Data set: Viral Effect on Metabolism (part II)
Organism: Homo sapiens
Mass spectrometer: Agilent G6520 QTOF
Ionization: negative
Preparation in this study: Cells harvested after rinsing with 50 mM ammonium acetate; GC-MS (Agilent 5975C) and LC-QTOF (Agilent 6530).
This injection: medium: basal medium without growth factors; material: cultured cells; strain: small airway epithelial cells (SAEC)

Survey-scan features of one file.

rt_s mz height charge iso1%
229 107.035 2.6e3 - -
229 803.468 1.6e3 1 49
229 214.052 1.5e3 - -
230 547.168 3.2e3 1 27
230 174.040 1.2e3 - -
231 781.482 3.4e3 1 42
231 181.065 2.8e3 - -
231 433.287 1.5e3 - -
231 394.193 1.3e3 - -
231 278.124 1.1e3 - -
231 87.009 1.1e3 - -
231 479.304 1.1e3 - -
231 777.455 1.0e3 - -
233 311.156 2.8e3 - -
233 413.126 2.8e3 - -
233 381.085 1.7e3 - -
233 90.028 1.5e3 - -
234 85.030 3.3e3 - -
234 346.127 1.2e3 - -
234 237.089 1.2e3 - -
234 185.154 1.1e3 - -
234 700.523 1.1e3 - -
234 334.142 1.0e3 - -
235 528.161 2.4e3 - -
235 205.054 2.0e3 - -
235 212.073 2.0e3 - -
235 531.269 1.9e3 - -
235 709.221 1.6e3 - -
235 282.032 1.0e3 - -
236 838.260 1.1e3 - -
236 611.261 1.0e3 - -
237 503.161 2.4e3 - -
237 239.126 2.2e3 - -
237 361.006 1.4e3 - -
237 447.134 1.4e3 - -
238 357.185 1.9e3 - -
238 497.148 1.5e3 - -
238 510.151 1.2e3 - -
239 315.254 2.2e3 - -
239 357.182 1.7e3 - -
239 127.003 9.9e2 - -
240 851.404 1.6e3 1 41
240 484.272 1.2e3 - -
240 700.527 1.1e3 - -
241 620.238 1.4e3 - -
241 174.034 1.3e3 - -
241 250.016 1.2e3 - -
241 469.169 1.1e3 - -
242 272.107 2.4e3 - -
242 311.217 1.2e3 - -
242 275.103 1.1e3 - -
243 483.271 3.7e3 - -
243 482.259 1.8e3 - -
243 365.105 1.2e3 - -
246 295.127 1.7e3 - -
246 262.074 1.5e3 - -
247 494.168 2.1e3 - -
247 330.079 1.5e3 - -
247 635.205 1.1e3 - -
249 346.129 2.3e3 - -
249 410.184 1.3e3 - -
249 200.175 1.1e3 - -
249 254.218 1.0e3 - -
249 221.012 1.0e3 - -
250 286.102 1.7e3 - -
250 482.174 1.3e3 - -
250 172.038 1.2e3 - -
250 223.168 1.1e3 - -
250 195.041 9.9e2 - -
251 365.260 1.0e3 - -
252 213.186 2.7e3 - -
252 225.078 1.6e3 - -
252 285.262 1.1e3 - -
252 420.138 1.1e3 - -
253 152.039 2.2e3 - -
253 388.815 1.1e3 - -
254 258.157 2.2e3 - -
255 293.177 1.5e3 - -
255 562.172 1.1e3 - -
256 314.104 3.2e3 1 32
256 441.336 1.9e3 - -
256 355.152 1.6e3 - -
257 502.151 2.9e3 - -
257 212.065 2.0e3 - -
257 469.164 1.5e3 - -
257 433.289 1.1e3 - -
257 352.856 1.0e3 - -
258 439.320 2.5e3 1 38
258 290.037 2.2e3 1 31
258 291.100 2.0e3 - -
259 115.070 1.9e3 - -
259 273.104 1.5e3 - -
259 180.989 1.4e3 - -
259 255.377 1.1e3 - -
260 249.035 3.5e3 - -
260 70.067 2.4e3 - -
260 250.019 1.6e3 - -
260 221.017 1.2e3 - -
261 318.118 3.0e3 - -
261 253.020 2.5e3 - -
261 337.243 2.3e3 - -
261 562.166 1.4e3 - -
261 362.108 1.0e3 - -
261 295.226 1.0e3 - -
262 406.115 1.3e3 - -
262 1037.075 1.1e3 - -
263 220.064 1.8e3 - -
263 311.151 1.5e3 - -
263 326.124 1.3e3 - -
263 174.057 1.3e3 - -
263 325.179 1.2e3 - -
264 330.142 3.6e3 - -
264 427.320 3.3e3 1 44
264 561.164 2.7e3 - -
264 518.130 2.5e3 1 20
264 613.222 2.5e3 - -
264 586.256 2.1e3 1 37
264 530.154 1.0e3 - -
265 344.144 2.2e3 - -
265 357.149 2.0e3 - -
265 425.304 1.6e3 - -
265 373.174 1.5e3 - -
265 394.191 1.5e3 - -
265 248.048 1.2e3 - -
266 399.087 3.1e3 - -
266 619.229 2.2e3 - -
266 844.267 1.5e3 - -
266 691.210 1.4e3 - -
266 88.041 1.3e3 - -
267 516.145 2.2e3 - -
267 194.056 1.5e3 - -
267 273.106 1.4e3 - -
267 358.153 1.4e3 - -
267 532.122 1.3e3 - -
267 345.093 1.2e3 - -
267 510.133 1.0e3 - -
268 197.154 1.4e3 - -
268 267.161 1.1e3 - -
269 211.065 3.0e3 - -
269 494.159 2.6e3 - -
269 295.126 1.9e3 - -
270 185.154 3.3e3 - -
270 381.084 3.2e3 - -
270 823.291 2.2e3 - -
270 315.252 1.8e3 - -
270 301.160 1.6e3 - -
270 334.141 1.0e3 - -
271 293.176 1.3e3 - -
271 388.814 1.0e3 - -
272 473.182 3.0e3 - -
272 217.024 2.2e3 - -
272 469.165 1.4e3 - -
272 457.174 1.3e3 - -
272 410.181 1.0e3 - -
273 401.057 2.8e3 - -
273 836.273 1.5e3 - -
273 230.123 1.2e3 - -
273 279.194 1.1e3 - -
274 253.072 2.6e3 - -
274 150.043 2.2e3 - -
274 274.054 1.7e3 - -
274 469.169 1.3e3 - -
274 181.060 1.2e3 - -
274 351.092 1.0e3 - -
275 202.053 2.1e3 - -
275 415.040 1.5e3 - -
275 230.120 1.3e3 - -
275 860.242 1.1e3 - -
276 838.259 2.2e3 1 41
276 214.048 1.1e3 - -
277 115.065 2.1e3 - -
278 263.044 1.1e3 - -
279 132.996 1.3e3 - -
279 540.170 1.0e3 - -
280 115.070 2.3e3 - -
280 183.023 1.0e3 - -
281 133.001 1.2e3 - -
282 757.156 1.1e3 - -
284 209.069 3.6e3 - -
284 344.127 2.6e3 - -
284 743.171 2.6e3 - -
284 727.188 2.2e3 - -
284 722.184 1.8e3 1 58
284 516.138 1.1e3 - -
285 249.030 3.3e3 - -
285 741.183 2.7e3 - -
285 365.103 1.7e3 - -
285 478.153 1.6e3 - -
285 1069.304 9.9e2 - -
286 253.073 3.3e3 - -
286 225.078 2.3e3 - -
286 453.089 2.0e3 - -
286 330.981 1.7e3 - -
286 216.106 1.3e3 - -
287 325.185 3.7e3 - -
287 147.045 2.8e3 - -
287 269.247 2.8e3 - -
287 867.000 2.6e3 - -
287 271.090 2.5e3 - -
287 1031.981 2.4e3 - -
287 339.199 2.3e3 - -
287 866.005 2.3e3 - -
287 365.265 2.2e3 - -
287 297.146 2.0e3 - -
287 706.992 2.0e3 - -
287 257.237 1.6e3 - -
287 137.028 1.6e3 - -
287 254.219 1.5e3 - -
287 539.139 1.5e3 - -
287 691.973 1.4e3 - -
287 267.231 1.4e3 - -
287 605.997 1.4e3 - -
287 727.994 1.3e3 - -
287 293.176 1.3e3 - -
287 530.967 1.1e3 - -
287 401.305 1.0e3 - -
288 337.235 3.4e3 - -
288 125.013 1.6e3 - -
288 127.001 1.4e3 - -
288 457.175 1.3e3 - -
288 1150.693 1.0e3 - -
288 285.265 1.0e3 - -
288 287.104 1.0e3 - -
288 715.973 1.0e3 - -
289 115.065 2.6e3 - -
289 221.014 1.6e3 - -
289 528.167 1.6e3 - -
289 347.009 1.6e3 - -
289 439.078 1.4e3 - -
289 181.060 1.4e3 - -
289 387.116 1.4e3 - -
290 385.073 3.1e3 - -
290 376.142 1.6e3 - -
290 461.040 1.3e3 - -
290 117.005 1.0e3 - -
291 403.135 1.8e3 - -
291 909.294 1.7e3 - -
292 423.107 3.6e3 1 23
292 286.101 2.1e3 - -
292 1149.690 1.3e3 - -
292 622.310 1.2e3 - -
293 433.294 1.1e3 - -
293 340.135 1.0e3 - -
293 513.135 1.0e3 - -
294 130.085 2.3e3 - -
294 512.141 1.6e3 - -
294 483.131 1.0e3 - -
295 381.081 2.2e3 - -
295 360.115 2.0e3 - -
296 128.037 1.6e3 - -
296 294.119 1.0e3 - -
297 1169.711 1.7e3 - -
297 217.019 1.7e3 - -
297 243.173 1.0e3 - -
297 605.144 1.0e3 - -
298 583.154 2.0e3 1 30
298 287.101 1.3e3 - -
299 383.144 2.4e3 - -
299 119.135 1.3e3 - -
299 183.020 1.1e3 - -
300 115.066 2.5e3 - -
300 130.080 1.9e3 - -
300 205.074 1.8e3 - -
300 171.010 1.8e3 - -
300 390.154 1.3e3 - -
300 150.042 1.2e3 - -
301 380.975 2.1e3 - -
301 182.046 1.2e3 - -
301 374.127 1.1e3 - -
301 188.036 1.1e3 - -
301 430.167 1.0e3 - -
302 1167.700 3.1e3 1 66
302 217.023 1.6e3 - -
303 544.965 1.7e3 - -
304 280.985 2.6e3 - -
304 130.062 1.7e3 - -
304 583.341 1.2e3 2 53
305 415.152 3.3e3 - -
305 142.065 1.5e3 - -
305 291.100 1.3e3 - -
305 171.100 1.0e3 - -
306 429.163 2.8e3 1 41
306 253.073 2.8e3 - -
306 275.106 1.8e3 - -
306 870.620 1.8e3 1 54
306 868.605 1.5e3 1 54
306 262.074 1.3e3 - -
306 255.026 1.1e3 - -
306 407.168 1.1e3 - -
307 241.038 3.5e3 - -
307 119.135 1.3e3 - -
307 234.047 1.2e3 - -
307 365.108 1.1e3 - -
308 330.980 2.6e3 - -
308 115.063 2.5e3 - -
308 623.318 2.1e3 1 38
309 430.975 1.5e3 - -
309 282.083 1.5e3 - -
309 866.589 1.4e3 1 60
309 416.156 1.1e3 - -
309 407.175 1.1e3 - -
309 257.049 1.0e3 - -
310 248.050 1.4e3 - -
310 864.572 1.3e3 - -
310 351.093 1.2e3 - -
310 138.940 1.1e3 - -
310 318.092 1.1e3 - -
311 261.052 2.9e3 - -
311 622.308 2.0e3 - -
311 744.952 1.7e3 - -
311 165.020 1.2e3 - -
312 862.555 1.4e3 - -
312 220.064 1.3e3 - -
312 311.164 1.2e3 - -
312 327.017 1.2e3 - -
313 598.306 2.1e3 - -
313 397.134 1.0e3 - -
314 229.155 1.8e3 - -
314 277.154 1.5e3 - -
314 433.290 1.3e3 - -
314 327.014 1.1e3 - -
314 276.052 1.0e3 - -
315 339.033 2.8e3 1 27
315 694.955 1.6e3 - -
315 261.126 1.1e3 - -
316 834.526 3.4e3 1 57
316 798.561 1.2e3 - -
316 276.049 1.1e3 - -
317 844.946 1.9e3 - -
317 494.968 1.8e3 - -
318 271.084 2.6e3 - -
318 149.045 1.7e3 - -
318 262.069 1.0e3 - -
318 388.136 1.0e3 - -
319 274.053 2.8e3 - -
319 345.089 2.3e3 - -
319 316.061 1.4e3 - -
319 183.006 1.1e3 - -
320 794.949 1.9e3 - -
320 265.147 1.7e3 - -
320 307.011 1.4e3 - -
320 365.259 1.2e3 - -
320 347.086 1.2e3 - -
321 127.051 3.0e3 - -
321 325.021 2.8e3 - -
321 243.171 1.4e3 - -
321 832.511 1.1e3 1 59
322 261.057 1.9e3 - -
322 774.555 1.8e3 - -
322 430.972 1.7e3 - -
322 341.028 1.6e3 - -
322 149.041 1.1e3 - -
322 192.070 1.1e3 - -
322 232.923 1.0e3 - -
324 480.970 1.4e3 - -
325 770.530 1.0e3 1 62
325 846.495 9.9e2 1 53
326 772.545 1.9e3 1 45
326 594.963 1.7e3 - -
326 176.984 1.1e3 - -
327 826.499 2.2e3 1 54
328 344.981 1.4e3 - -
328 775.555 1.1e3 - -
329 644.958 1.7e3 - -
331 365.268 1.1e3 - -
331 530.965 1.0e3 - -
332 809.513 2.9e3 - -
332 130.083 1.2e3 - -
332 595.287 1.2e3 - -
332 806.495 1.1e3 - -
333 571.287 2.8e3 1 36
334 394.975 1.7e3 - -
334 233.001 1.2e3 - -
334 881.026 1.2e3 - -
334 291.098 1.0e3 - -
336 444.972 1.7e3 - -
336 244.985 1.1e3 - -
337 824.486 1.7e3 1 70
339 137.025 1.7e3 - -
339 255.029 1.3e3 - -
339 351.093 1.0e3 - -
340 230.988 3.4e3 - -
340 115.041 2.0e3 - -
340 263.043 1.4e3 - -
340 130.088 1.2e3 - -
341 744.517 2.3e3 1 53
341 261.056 1.1e3 - -
342 352.038 1.4e3 - -
342 569.274 1.3e3 - -
343 194.987 1.3e3 - -
343 344.980 1.2e3 - -
343 673.479 1.2e3 1 44
344 798.469 2.4e3 1 51
344 311.167 1.5e3 - -
344 956.977 1.4e3 - -
344 301.070 1.3e3 - -
344 984.994 1.1e3 - -
344 242.176 1.1e3 - -
345 281.248 2.4e3 - -
345 194.056 1.0e3 - -
